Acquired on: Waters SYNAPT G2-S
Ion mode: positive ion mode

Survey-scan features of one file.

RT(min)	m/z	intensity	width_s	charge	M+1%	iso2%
7.64	271.149	5.8e3	9	1	19	-
7.67	273.165	4.1e4	10	1	12	2
7.67	335.138	1.4e3	10	-	-	-
7.67	289.140	1.4e3	10	-	-	-
7.67	251.181	1.1e3	8	-	-	-
7.74	239.086	2.3e4	9	1	9	-
7.74	217.102	1.2e4	9	1	13	-
7.74	173.075	7.8e3	9	1	9	-
7.74	155.064	3.6e3	9	1	15	-
7.74	111.037	1.6e3	9	-	-	-
7.74	255.059	9.4e2	9	-	-	-
7.74	424.251	9.1e2	11	-	-	-
7.74	199.091	7.2e2	11	-	-	-
7.77	158.184	1.2e3	9	-	-	-
7.77	291.110	7.8e2	13	-	-	-
7.83	229.137	1.1e4	15	1	9	-
8.01	84.952	2.2e3	60	-	-	-
8.01	141.952	1.3e3	81	-	-	-
8.01	104.001	8.2e2	21	-	-	-
8.01	227.055	7.0e2	7	-	-	-
8.04	185.110	5.2e3	10	1	8	-
8.04	215.121	1.4e3	56	-	-	-
8.08	104.063	8.1e2	10	-	-	-
8.11	257.133	1.3e4	8	1	11	2
8.11	274.199	2.0e3	5	-	-	-
8.13	236.164	2.3e3	19	1	15	-
8.15	200.141	7.0e2	21	-	-	-
8.23	177.122	1.9e3	9	1	13	-
8.25	331.209	8.8e3	8	1	20	-
8.25	255.117	3.0e3	8	-	-	-
8.25	137.981	2.1e3	62	-	-	-
8.25	309.225	1.0e3	11	-	-	-
8.25	347.180	8.7e2	8	-	-	-
8.28	130.959	7.5e2	9	-	-	-
8.31	250.154	2.9e3	5	-	-	-
8.34	329.194	1.8e3	11	-	-	-
8.37	171.143	1.5e3	11	-	-	-
8.40	233.075	2.0e4	9	-	-	-
8.40	149.053	8.4e3	9	-	-	-
8.40	96.954	4.0e3	203	-	-	-
8.40	161.090	1.8e3	9	-	-	-
8.40	105.026	1.3e3	9	-	-	-
8.40	133.058	9.6e2	9	-	-	-
8.40	118.058	9.5e2	13	-	-	-
8.52	288.614	1.6e4	6	-	-	-
8.52	144.095	9.1e3	9	-	-	-
8.52	288.780	4.3e3	6	-	-	-
8.52	109.094	8.0e2	9	-	-	-
8.56	288.218	1.9e6	9	-	-	-
8.56	289.219	9.5e5	9	1	13	1
8.56	288.287	2.4e5	9	-	-	-
8.56	229.140	1.6e5	9	1	11	1
8.56	85.021	8.3e4	9	-	-	-
8.56	597.423	2.0e4	9	1	31	-
8.56	127.105	1.2e4	9	-	-	-
8.56	310.199	1.0e4	11	1	18	-
8.56	60.073	4.3e3	11	-	-	-
8.56	288.833	3.9e3	6	-	-	-
8.56	372.172	3.3e3	11	-	-	-
8.56	302.231	2.8e3	9	-	-	-
8.56	288.800	2.7e3	13	-	-	-
8.56	288.691	2.3e3	9	-	-	-
8.56	252.126	1.6e3	11	-	-	-
8.65	232.986	2.3e3	7	-	-	-
8.65	267.097	9.9e2	28	-	-	-
8.71	480.316	3.4e3	17	1	27	-
8.71	260.183	2.8e3	34	-	-	-
8.71	138.037	9.0e2	33	-	-	-
8.71	192.154	8.0e2	56	-	-	-
8.74	240.655	1.7e3	10	-	-	-
8.74	118.025	7.2e2	15	-	-	-
8.78	316.248	1.4e3	13	-	-	-
8.78	389.254	9.4e2	9	-	-	-
8.81	315.177	1.1e4	9	1	14	-
8.90	239.085	1.1e3	34	-	-	-
8.90	235.042	1.0e3	16	-	-	-
8.92	173.074	8.2e2	36	-	-	-
8.95	137.035	6.2e3	26	-	-	-
8.95	302.231	2.7e3	5	-	-	-
8.95	76.998	1.1e3	28	-	-	-
8.95	178.062	1.0e3	23	-	-	-
8.98	280.095	8.6e2	62	-	-	-
8.98	233.075	7.9e2	15	-	-	-
8.98	151.050	7.8e2	16	-	-	-
9.01	313.161	2.3e3	9	-	-	-
9.08	226.175	9.2e2	6	-	-	-
9.10	279.091	3.6e3	47	-	-	-
9.10	350.210	1.1e3	9	-	-	-
9.18	404.268	1.8e3	5	-	-	-
9.20	208.967	8.3e2	5	-	-	-
9.22	268.963	5.3e3	7	-	-	-
9.22	272.958	1.8e3	4	-	-	-
9.22	144.975	1.4e3	9	-	-	-
9.22	236.159	7.4e2	5	-	-	-
9.33	316.251	2.2e6	13	-	-	-
9.33	317.252	1.3e6	6	1	16	1
9.33	316.322	3.6e5	6	-	-	-
9.33	257.172	1.2e5	9	1	13	-
9.33	85.021	5.4e4	9	-	-	-
9.33	653.489	2.9e4	6	1	34	8
